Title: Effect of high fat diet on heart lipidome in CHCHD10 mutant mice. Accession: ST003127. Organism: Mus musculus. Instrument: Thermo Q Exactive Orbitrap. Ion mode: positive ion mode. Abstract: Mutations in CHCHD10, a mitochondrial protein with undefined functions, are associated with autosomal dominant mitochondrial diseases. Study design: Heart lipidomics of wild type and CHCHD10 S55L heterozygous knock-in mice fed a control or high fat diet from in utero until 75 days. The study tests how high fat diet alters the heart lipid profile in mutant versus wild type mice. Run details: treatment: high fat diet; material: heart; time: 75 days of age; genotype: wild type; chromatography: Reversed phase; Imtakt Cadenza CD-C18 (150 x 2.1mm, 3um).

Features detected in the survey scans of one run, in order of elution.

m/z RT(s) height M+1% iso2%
668.6343 1524 4.7e5 53 -
645.6180 1524 3.9e5 58 -
863.7828 1526 4.9e5 - -
643.6021 1526 4.1e5 45 -
1012.9240 1527 3.4e6 67 -
832.8111 1527 3.0e6 61 20
921.8234 1527 1.5e6 45 -
806.7957 1527 1.3e6 63 20
837.7675 1527 6.1e5 44 -
1017.8802 1527 3.8e5 - -
591.5708 1528 4.1e6 40 -
895.8084 1528 2.3e6 57 17
991.8647 1528 1.8e6 31 -
1018.9161 1528 1.1e6 80 -
847.8120 1528 8.5e5 68 24
619.6022 1528 8.0e5 48 -
948.9325 1528 6.2e5 65 -
1071.0005 1528 5.2e5 79 32
780.7803 1528 4.1e5 65 -
899.8432 1528 4.0e5 66 -
885.7680 1528 3.9e5 51 -
974.9478 1528 3.8e5 74 -
874.8292 1528 3.6e5 - -
565.5551 1529 3.5e6 41 10
869.7925 1529 3.4e6 65 18
965.8489 1529 3.3e6 50 -
1044.9871 1529 1.2e6 62 22
1030.9720 1529 8.7e5 50 25
593.5858 1529 8.4e5 45 -
617.5864 1529 8.1e5 47 -
537.5228 1529 5.2e5 - -
1024.9212 1529 4.9e5 71 -
981.8244 1529 4.3e5 67 -
821.7930 1529 3.4e5 - -
838.8219 1530 3.8e6 61 19
998.8583 1530 3.4e5 - -
939.8329 1532 2.3e6 46 24
843.7768 1532 1.1e6 57 19
1018.9713 1532 8.5e5 55 21
884.8426 1533 1.1e6 60 -
872.8408 1533 7.0e5 - -
908.8638 1534 5.5e6 60 46
968.8993 1534 3.9e6 68 -
1020.9299 1534 9.3e5 75 -
913.8179 1534 5.1e5 - -
915.8154 1534 5.1e5 - -
914.8169 1534 5.0e5 - -
820.8110 1535 7.4e5 52 -
973.8536 1535 6.9e5 - -
994.9144 1536 3.1e6 73 -
1000.9244 1536 1.6e6 65 -
1038.9382 1536 9.5e5 81 -
846.8271 1536 9.5e5 54 17
999.8686 1536 5.1e5 71 -
898.8562 1536 4.2e5 59 -
974.9090 1538 3.4e6 71 28
878.8539 1538 3.4e5 50 -
948.8937 1539 2.4e6 63 30
924.8752 1539 8.8e5 55 -
974.8587 1539 4.4e5 - -
923.8832 1540 5.4e5 - -
970.9140 1543 2.2e6 75 -
975.8683 1543 4.6e5 48 -
860.8425 1544 2.5e6 60 17
886.8592 1544 1.0e6 65 26
949.8545 1544 1.0e6 51 21
645.6177 1544 8.4e5 48 -
918.8841 1545 6.5e6 68 24
944.8998 1545 4.5e6 66 24
834.8269 1545 2.9e6 59 20
1014.9406 1545 2.5e6 70 33
923.8394 1545 1.6e6 56 17
1040.9528 1545 6.2e5 61 -
839.7820 1545 5.9e5 57 -
865.7984 1545 5.3e5 56 -
1019.8962 1545 3.7e5 - -
619.6021 1546 1.7e6 47 -
892.8687 1547 6.5e6 60 21
988.9253 1547 5.8e6 71 29
897.8235 1547 1.7e6 56 16
808.8112 1547 9.7e5 55 20
976.9635 1547 3.5e5 69 -
993.8810 1549 8.3e5 41 -
962.9098 1550 4.4e6 66 29
866.8533 1550 2.4e6 61 20
593.5866 1550 1.3e6 44 11
938.8919 1550 9.8e5 63 -
871.8083 1550 8.4e5 61 22
967.8651 1550 6.2e5 44 31
565.5543 1550 3.5e5 51 -
996.9312 1552 1.2e6 69 -
937.8993 1552 1.0e6 - -
912.8751 1552 8.2e5 67 -
874.8558 1552 6.3e5 59 -
848.8428 1555 8.5e5 58 17
1022.9466 1555 6.0e5 83 -
951.9145 1555 3.5e5 - -
1002.9410 1557 7.5e5 71 35
976.9257 1560 7.7e5 66 30
998.9437 1561 4.1e5 58 -
